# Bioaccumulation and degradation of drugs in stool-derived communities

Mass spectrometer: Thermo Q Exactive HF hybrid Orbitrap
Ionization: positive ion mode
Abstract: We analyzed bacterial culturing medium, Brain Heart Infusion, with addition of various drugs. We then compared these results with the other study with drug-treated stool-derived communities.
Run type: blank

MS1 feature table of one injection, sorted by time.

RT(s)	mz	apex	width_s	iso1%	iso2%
89	194.1176	5.4e4	2	-	-
89	189.1486	5.1e4	6	-	-
89	395.7957	4.7e4	6	-	-
89	338.3418	5.3e5	66	-	-
89	165.1136	2.1e5	62	-	-
89	196.1591	1.5e5	12	-	-
89	77.0395	1.2e5	5	-	-
89	415.2115	9.4e4	15	-	-
89	159.1574	8.7e4	41	-	-
89	380.3372	8.5e4	20	-	-
89	182.9414	8.2e4	6	-	-
89	167.1068	4.4e4	7	-	-
89	143.0816	1.9e5	47	-	-
89	91.0587	7.1e4	7	-	-
89	159.0305	5.8e4	9	-	-
89	139.0754	5.7e4	4	-	-
89	99.0920	5.0e4	2	-	-
90	208.1275	1.1e5	71	-	-
90	87.0921	7.9e4	30	-	-
90	151.0868	5.3e4	4	-	-
90	177.1485	4.9e4	3	-	-
90	212.1645	1.4e5	12	-	-
90	708.5118	1.2e5	5	-	-
90	139.0502	1.1e5	3	-	-
90	385.2455	1.0e5	19	-	-
90	143.9810	6.4e4	4	-	-
90	138.1026	6.3e4	11	-	-
90	172.0969	5.7e4	16	-	-
90	133.0991	5.6e4	5	-	-
90	173.9600	5.6e4	3	-	-
90	310.3106	5.0e4	5	-	-
90	62.0436	4.9e4	4	-	-
90	111.0808	4.8e4	5	-	-
90	163.0947	4.4e4	5	-	-
91	170.9611	9.1e4	36	-	-
91	180.1019	6.8e4	8	-	-
91	121.0844	6.5e4	12	-	-
91	187.9847	5.7e4	4	-	-
91	198.2366	3.8e4	5	-	-
91	172.1333	1.6e5	32	-	-
91	254.1400	8.5e4	23	-	-
91	126.0916	5.6e4	8	-	-
91	482.4052	5.6e4	7	-	-
91	277.1912	5.5e4	4	-	-
91	182.9709	5.5e4	3	-	-
91	158.1540	6.2e5	84	-	-
91	228.1959	3.0e5	49	17	-
91	250.9727	1.2e5	20	-	-
91	232.9889	9.5e4	25	-	-
91	330.2641	8.0e4	24	-	-
91	226.1803	7.9e4	9	-	-
91	196.1845	7.5e4	28	-	-
91	189.1135	7.0e4	16	-	-
91	69.0704	6.8e4	2	-	-
91	304.8918	6.6e4	7	-	-
91	165.1371	6.2e4	17	-	-
91	235.1693	5.3e4	4	-	-
91	319.8889	5.0e4	3	-	-
91	212.1491	4.9e4	5	-	-
92	339.3454	1.5e5	39	-	-
92	406.3292	8.8e4	10	-	-
92	224.9885	5.8e4	5	-	-
92	141.9558	6.7e4	5	-	-
92	210.1966	6.2e4	7	-	-
92	316.2847	5.2e4	2	-	-
92	127.0503	4.9e4	2	-	-
92	137.0962	4.1e4	5	-	-
93	386.8740	8.2e4	10	-	-
93	337.1212	6.2e4	3	-	-
93	253.1799	5.7e4	3	-	-
93	153.0911	5.6e4	5	-	-
93	316.8916	5.5e4	4	-	-
93	82.0655	5.4e4	2	-	-
93	168.9196	4.7e4	4	-	-
93	244.1908	8.9e4	49	-	-
93	140.0707	6.7e4	9	-	-
93	201.9989	5.4e4	3	-	-
93	164.1424	4.4e4	5	-	-
94	139.0502	1.3e5	7	-	-
94	218.9812	9.5e4	30	-	-
94	168.1384	7.8e4	5	-	-
94	132.1087	7.3e4	3	-	-
94	195.0877	6.1e4	2	-	-
94	311.1853	6.0e4	14	-	-
94	109.5218	5.4e4	2	-	-
94	188.1283	5.2e4	4	-	-
94	198.1768	1.8e5	20	-	-
94	207.1592	6.8e4	12	-	-
94	185.0921	6.0e4	5	-	-
94	163.1246	5.6e4	5	-	-
94	194.1177	5.4e4	3	-	-
94	252.1808	5.3e4	3	-	-
94	138.0550	4.9e4	5	-	-
95	453.2388	5.4e4	3	-	-
95	330.9309	5.3e4	3	-	-
95	214.0304	9.5e4	6	-	-
95	91.0587	9.4e4	11	-	-
95	182.9622	6.0e4	8	-	-
96	99.0139	8.9e4	3	-	-
96	132.0962	7.3e4	5	-	-
